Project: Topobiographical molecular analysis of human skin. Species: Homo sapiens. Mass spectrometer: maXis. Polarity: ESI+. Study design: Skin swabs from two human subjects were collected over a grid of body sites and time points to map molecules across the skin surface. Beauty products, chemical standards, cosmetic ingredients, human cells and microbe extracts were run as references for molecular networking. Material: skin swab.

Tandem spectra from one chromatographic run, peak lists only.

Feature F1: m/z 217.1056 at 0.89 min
strong (>30%): 217.1034
medium (5-30%): 116.0668 156.0735 158.0956 161.0996 170.0657 173.1258 182.0834 183.0182 215.1133

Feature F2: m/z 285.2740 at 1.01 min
strong (>30%): 285.2768
medium (5-30%): 97.1008 103.0752 115.0857 117.0876 121.0957 125.0932 129.1227 135.1141 139.1112 139.1465 145.1203 149.1293 153.1247 163.1476 165.0729 167.1439 167.1818 183.1104 185.0571 185.1474 191.1402 195.0744 199.9866 209.1866 211.1083 219.0912 220.0664 247.2487 248.0996 248.2441 265.2544 273.9459 281.0165 283.1153 283.2640

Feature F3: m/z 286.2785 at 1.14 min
strong (>30%): 117.0930 286.2813
medium (5-30%): 97.1016 108.0910 154.1287 159.0722 159.1349 173.1574 187.0941 194.0542 197.0736 205.0997 205.1866 211.1140 213.1874 223.2071 229.0790 250.0705 258.1423 266.2516 269.1369 284.2658 284.2926

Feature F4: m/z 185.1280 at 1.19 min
strong (>30%): 146.0591
medium (5-30%): 97.9666 115.0535 116.0491 117.0579 118.0652 141.0906 142.0621 143.0694 144.0806 170.0573
weak (<5%): 91.0018 91.0518 109.0605 110.0990 111.0402 112.0961 126.0853 127.9800 141.9550 160.0752

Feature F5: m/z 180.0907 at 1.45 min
strong (>30%): 105.0350 107.0845 111.0355 115.9791 125.0949 125.9636 137.0602 139.9636 143.1043 143.9935 144.1114 159.9695 164.9428 171.0854 178.0523
medium (5-30%): 141.9549 153.0691 159.9937 165.0883

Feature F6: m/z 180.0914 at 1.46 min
strong (>30%): 141.9599 143.1062 159.9674 171.0627 171.0848 173.0839
medium (5-30%): 97.9687 125.0304 151.1124 163.1296 165.0846

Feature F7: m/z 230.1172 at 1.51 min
strong (>30%): 183.1116 211.1077 230.1198
medium (5-30%): 118.0842 119.0979 127.0033 138.0931 151.0450 153.0124 154.9862 155.0308 155.1193 169.0172 171.1017 184.1126 186.9529 193.0775 228.0822

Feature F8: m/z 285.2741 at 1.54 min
strong (>30%): 83.0853 89.0625 95.0842 97.1015 103.0760 107.0838 113.1306 117.0887 129.0866 135.1129 136.1214 137.1369 145.1189 150.9903 153.1261 159.1423 163.1399 167.1464 173.1520 178.0310 183.1134 187.1701 191.1792 201.1889 209.1842 215.1976 229.1209 240.1353 243.2158 247.2444 248.2406 256.0509 261.0025 261.0957 266.2513 283.1472

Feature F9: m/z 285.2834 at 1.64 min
strong (>30%): 93.0078 95.0833 97.0622 98.0677 100.0365 103.0750 107.0844 109.1005 109.1184 111.0459 111.0773 115.0366 117.0915 118.0824 124.0740 125.0955 125.1359 131.1082 137.0996 139.1459 143.1085 149.1319 154.0495 156.0647 159.1316 163.1477 167.0224 168.1394 173.1530 229.2175 230.2204 239.0118 252.1260 257.0282 265.2496 266.2478

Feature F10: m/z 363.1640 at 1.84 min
strong (>30%): 163.0751 363.1621
medium (5-30%): 106.0337 110.0697 120.0635 128.0248 144.0793 145.0451 151.0929 164.0808 179.0777 188.0660 189.0707 232.0827 290.1314 301.1453 303.0909 315.6725 321.0147 325.0891 361.1992

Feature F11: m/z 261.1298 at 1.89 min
strong (>30%): 261.1294
medium (5-30%): 115.0531 142.0651 170.0553 188.0693 189.0789 226.0914 237.9927 259.2506
weak (<5%): 99.0408 118.0620 118.0868 119.0675 130.0597 141.0574 143.0683 191.0963 199.0852 205.0984 207.0832 216.1155 217.1212 225.0583 245.0900

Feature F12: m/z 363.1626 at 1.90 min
strong (>30%): 115.0623 163.0725 164.0756 181.0536 183.0639 183.1069 199.0628 232.0493 257.0667 265.0606 284.9699 321.0503 347.1560 363.1579
medium (5-30%): 205.0724 291.0721

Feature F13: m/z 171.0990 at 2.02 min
strong (>30%): 141.0537 169.0493 171.0984
medium (5-30%): 92.0594 93.0712 94.0443 95.0496 99.0409 101.0226 105.0677 109.0288 111.0074 113.0548 117.0457 120.0350 123.0399 124.0853 125.0972 126.0328 128.9483 130.0085 130.0281 131.0139 131.9972 133.0631 142.0576 147.0490 151.0393 153.0920 155.0359 155.1064 156.1419 161.0618
weak (<5%): 130.9649 151.0735

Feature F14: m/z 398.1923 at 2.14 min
strong (>30%): 398.1900
medium (5-30%): 95.0593 110.0701 112.9883 127.0371 167.0716 176.0446 177.1066 181.1324 197.1351 209.0824 219.0034 224.1081 245.1806 249.0474 251.0934 256.8503 265.1077 268.0638 305.0847 308.1865 327.0742 340.2144 346.1385 352.1782 353.1873 354.1985 381.1682 387.1927 393.1975 396.1796

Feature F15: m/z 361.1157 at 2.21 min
strong (>30%): 181.0479
medium (5-30%): 105.0315 108.0207 110.0365 123.0078 125.0669 138.0287 140.0439 147.0404 153.0526 163.0720 171.0954 182.0490 185.0795 199.0576 200.0179 208.0936 219.1299 242.1299 325.0898 326.0890 343.0980
weak (<5%): 89.8957 92.9735 95.0477 106.0375 109.0249 123.0421 125.0216 139.0365 145.0524 155.0335 164.0841 271.0941 275.0630 310.0743

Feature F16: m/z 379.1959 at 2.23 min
strong (>30%): 379.1911
medium (5-30%): 123.0399 127.0853 153.0939 183.0963 185.0861 197.0429 205.0457 233.0774 268.0681 277.0549 305.1888 317.0590 319.1641 333.2479 334.0359 361.1376 369.1728 377.2191

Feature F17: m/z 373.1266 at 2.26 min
strong (>30%): 373.1251
medium (5-30%): 107.0496 111.0439 112.0729 133.0814 141.0905 153.0494 157.0724 171.0997 172.1019 185.0735 214.0474 227.0882 239.1044 251.1530 271.1857 300.0803 304.1615 340.8579 356.1449 357.2112 361.1979 363.1843

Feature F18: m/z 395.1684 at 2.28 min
strong (>30%): 167.0692 209.0764
medium (5-30%): 106.0378 153.0543 167.1074 191.1018 197.1234 198.0794 207.0937 210.0809 223.0257 223.0762 239.0612 247.0954 249.1247 265.0523 317.1011 322.1484 333.1411 335.1884 345.1302
weak (<5%): 392.2210

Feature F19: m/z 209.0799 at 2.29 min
strong (>30%): 178.0616 194.0561 209.0761
medium (5-30%): 95.0882 105.0303 107.0454 108.0233 119.0089 121.0258 123.0464 135.0427 136.0170 139.0785 145.0426 145.0977 147.0440 147.1163 149.0633 151.0377 163.0408 163.1093 165.0857 166.0645 167.0354 167.0702 175.0722 179.0404 179.0615 191.1494 194.1564 195.0584 207.1372

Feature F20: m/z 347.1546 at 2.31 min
strong (>30%): 139.0397 165.0696 185.0791 211.0735 212.0807 251.1144 327.1977 328.2030 329.1995
medium (5-30%): 95.0592 111.0439 133.0829 151.0612 153.0488 175.0750 180.0982 184.9896 186.0815 187.1036 190.0617 200.0599 204.0844 215.0954 234.0617 238.0787 240.1418 242.0803 247.1241 253.0844 259.0790 273.1110 275.1028 293.1126 294.1243 311.1176 312.1300

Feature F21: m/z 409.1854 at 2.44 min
strong (>30%): 409.1831
medium (5-30%): 120.0755 129.0596 132.0719 162.0778 165.0527 190.0803 223.0900 232.1556 243.1302 251.0667 251.0965 268.0815 269.0880 272.1690 273.0192 278.1549 293.0889 305.0326 305.1680 314.1346 321.0934 343.1426 369.1881 383.2437 392.1888 407.1910
weak (<5%): 239.0876

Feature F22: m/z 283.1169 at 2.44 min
strong (>30%): 283.1132
medium (5-30%): 94.0655 97.0977 104.0127 105.0697 125.0913 149.1273 151.1199 190.1358 209.0306 209.0795 209.1051 250.1837 264.1665 265.1431 281.1312
weak (<5%): 95.0845 97.0663 109.0647 118.0956 136.0775 149.0618 154.0892 154.1337 159.1374 165.0910 173.1286 196.0645 200.1163 201.1747 211.0909 225.0496 241.0206 247.0926 267.1218 268.0714

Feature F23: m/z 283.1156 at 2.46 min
strong (>30%): 281.1361 283.1125
medium (5-30%): 97.0976 107.0825 117.0908 125.0949 135.0824 135.1097 149.0674 149.1290 163.0755 166.0759 177.1144 187.1661 194.0486 196.0794 209.1152 211.0956 224.0574 251.1297 263.1238 265.1393
weak (<5%): 111.1163 116.1054 127.1110 134.0718 142.0486 148.0004 157.0824 166.0554 167.1383 186.0268 197.1182 205.1310 227.1721 247.1333

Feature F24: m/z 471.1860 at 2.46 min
strong (>30%): 471.1793
medium (5-30%): 95.0495 114.0219 132.0536 140.0447 155.0672 159.0872 171.0733 171.1149 177.0536 180.0316 182.0496 193.0458 207.0662 209.0774 225.0376 234.0832 243.0827 244.0849 247.1081 252.1592 256.0446 283.0770 283.1606 305.1505 314.0816 324.1787 325.0671 365.1003 375.2291 429.2318 433.1488 468.2201 468.2526 469.1649 469.2766

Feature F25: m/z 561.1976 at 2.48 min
strong (>30%): 561.1906
medium (5-30%): 111.0921 116.0690 173.0579 198.0600 215.1464 220.1168 223.0942 253.0945 283.1435 295.0969 301.1588 305.1123 319.1084 347.1544 348.1540 362.1318 373.0524 385.1803 400.2181 428.2067 500.2067 535.2567 557.9716 558.1877

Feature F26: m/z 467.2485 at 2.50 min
strong (>30%): 265.1443 467.2446
medium (5-30%): 114.9855 123.0067 134.0625 147.0778 149.0713 149.1369 151.0379 155.0036 168.0639 176.1024 181.0466 187.0423 190.0507 209.0735 215.1074 223.0584 225.0751 227.0731 239.1166 267.1580 283.1463 339.9591 344.9037 364.1130 384.2091 408.6944 412.1301 412.1744 442.1123 445.9373 449.1633 465.1667

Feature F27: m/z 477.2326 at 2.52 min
strong (>30%): 477.2310
medium (5-30%): 175.0669 189.1210 195.0300 233.0801 236.1008 265.1053 267.1506 282.1107 283.1546 306.0817 321.1392 337.1567 371.0196 400.7229 467.9329
weak (<5%): 95.0843 98.9735 105.0329 105.0675 113.0557 127.0346 127.0817 129.1023 227.0849 261.1058 262.1246 279.1333 300.1488 447.1259 458.8810 459.2365 474.2091 475.1856

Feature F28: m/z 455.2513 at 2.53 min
strong (>30%): 99.0432 133.0829 261.1287 305.1546 455.2455
medium (5-30%): 105.0676 106.0562 123.0464 131.0698 136.0773 155.0670 156.0709 173.0826 174.0793 177.1132 185.0436 195.1219 199.0932 201.1242 212.9782 213.1262 217.1000 218.0743 239.1455 257.0986 285.2821 291.0804 293.0953 331.1762 349.1879 367.1992 393.2083 411.2332 417.1622 435.2208 453.2101

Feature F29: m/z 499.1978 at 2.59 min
strong (>30%): 137.0597 271.0956 272.0948
medium (5-30%): 115.0517 122.0357 137.1649 147.0610 155.0878 163.0891 164.0324 166.0733 168.0571 181.0565 182.0646 194.0623 195.0849 198.0683 207.0260 225.1120 240.0768 265.1366 273.1117 281.1300 282.1276 283.1036 283.1471 294.0833 297.1074 319.0976 326.1073 341.1442 360.0651 451.1691 453.1942 482.3075 497.2592

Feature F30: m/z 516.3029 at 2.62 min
strong (>30%): 499.2748 516.2997
medium (5-30%): 99.0457 133.0846 155.0663 181.0456 231.1193 261.1327 271.1130 305.1575 349.1883 367.1917 411.2198 500.2824 501.2814 502.3020
weak (<5%): 122.0311 134.0880 161.1225 178.1294 195.0775 199.0970 204.1243 217.1063 245.1339 250.0580 267.1933 268.1523 272.1226 345.1036 365.1440 375.2024 383.1153 393.2137 468.0068 497.2057

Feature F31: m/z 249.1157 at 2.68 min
strong (>30%): 249.1150
medium (5-30%): 114.0304 130.0575 133.0644 139.0505 144.0629 145.0164 147.0426 147.0764 183.0801 187.0695 189.0403 201.0510 203.0604 205.0821 206.0917 207.0513 215.1232 217.1432 219.0674 219.1150 229.1090
weak (<5%): 131.0912 138.1026 139.0040 158.0507 159.0721 160.0818 161.0946 203.0944 207.1091 212.1350 213.0799 227.1032 233.1168 242.1205

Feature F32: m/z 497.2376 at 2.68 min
strong (>30%): 497.2358
medium (5-30%): 95.0825 119.0849 124.9904 150.0513 187.0097 209.1081 211.0735 239.0983 251.1257 255.1217 257.1259 267.1551 297.1443 305.0741 319.0764 321.1360 322.1308 329.1519 330.1229 336.1940 337.1050 337.1461 353.1309 354.0768 363.0783 370.1856 391.1145 423.1776 432.1696 456.7758 494.2804
weak (<5%): 253.1369 283.1064 356.1179 495.2361

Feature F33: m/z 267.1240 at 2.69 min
strong (>30%): 249.1113
medium (5-30%): 250.1144
weak (<5%): 115.0529 116.0604 129.0689 141.0686 187.0736 189.0907 265.1399

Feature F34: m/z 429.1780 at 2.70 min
strong (>30%): 233.1162 251.1267
medium (5-30%): 105.0676 115.0544 120.0616 121.0629 123.0486 129.0677 130.0789 133.0516 137.0601 158.0744 160.0565 161.0541 163.0764 172.0888 173.0950 179.0528 181.0866 189.0816 192.0760 201.0893 202.0954 203.0610 206.0888 207.1001 209.1109 219.1004 221.1154 223.1060 234.1156 242.1885 249.1121 252.1296 265.1338 267.1559

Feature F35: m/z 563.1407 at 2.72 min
strong (>30%): 543.2985 544.3073 560.3237 561.3290 563.1348
medium (5-30%): 99.0423 133.0820 134.0892 177.1097 199.0966 217.1080 221.1376 222.1358 239.1501 261.1334 262.1316 305.1620 306.1587 349.1790 499.2773 545.3116
weak (<5%): 111.0430 137.0600 157.0000 181.0637 220.0369 243.1236 265.1657 273.0482 283.1803 289.1026 315.2132 326.1070 393.2046 418.2997 455.2452

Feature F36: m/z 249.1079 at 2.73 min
strong (>30%): 115.0543 249.1111
medium (5-30%): 104.0571 117.0713 118.0781 123.0794 128.0594 129.0661 130.0732 131.0459 131.0836 137.0949 139.0550 141.0653 144.0530 152.0596 157.0645 159.0788 160.0966 161.0944 172.0470 185.1138 187.0746 189.0880 189.1389 190.0530 191.0696 201.0931 205.0567 205.0937 213.0768 213.1170 216.0768 217.0829 218.1006 219.1014

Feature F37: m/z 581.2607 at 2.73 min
strong (>30%): 581.2571
medium (5-30%): 108.1115 110.0696 115.0558 121.0389 134.0877 145.0665 159.0871 175.0958 177.1062 179.0696 189.0897 195.1105 219.1059 240.0488 247.0953 250.1186 251.0803 253.9870 261.0055 261.0569 262.0698 267.1219 267.1486 286.1086 293.0679 322.1946 325.1635 325.2029 337.1043 337.1713 365.1281 379.1168 417.1508 419.1581 579.2002

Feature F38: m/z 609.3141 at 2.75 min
strong (>30%): 609.3094
medium (5-30%): 95.0611 149.0543 151.0391 162.0649 163.0433 167.0688 168.0828 234.1254 243.0269 261.9926 267.1167 267.1598 293.1312 307.1749 309.1293 309.1643 313.1532 323.1805 324.0424 337.1057 365.1377 367.1673 376.0572 379.1614 381.1792 412.2066 415.0330 450.3690 458.0382 478.1204 542.2289 589.3122 606.2254 606.3271 607.2222

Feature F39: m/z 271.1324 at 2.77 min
strong (>30%): 271.1296
medium (5-30%): 163.0256 233.0693 269.1361
weak (<5%): 97.0133 97.0623 115.0388 120.0479 126.0395 133.0846 139.0475 161.0632 170.0734 175.0959 175.1143 184.0794 186.0646 188.1053 189.0402 193.1272 195.0939 196.0881 207.0499 209.1195 211.1145 212.1984 223.1326 235.1348 243.1132 245.8656 249.1146 251.0851 257.1388 263.1464 264.1335 269.0355

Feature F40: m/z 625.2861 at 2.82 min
strong (>30%): 625.2819
medium (5-30%): 133.0377 137.0582 197.0777 271.0906 319.1140 353.1979 365.1315 405.2770 529.0555 572.2443
weak (<5%): 110.0739 163.0383 181.0491 197.0455 211.0964 253.0901 279.1666 281.1308 282.1443 283.1512 289.1400 322.8446 349.2054 436.2832 437.2804 458.2469 469.1381 487.2759 488.3122 519.8584 535.9926 536.6187 540.2541 599.8353 616.6731
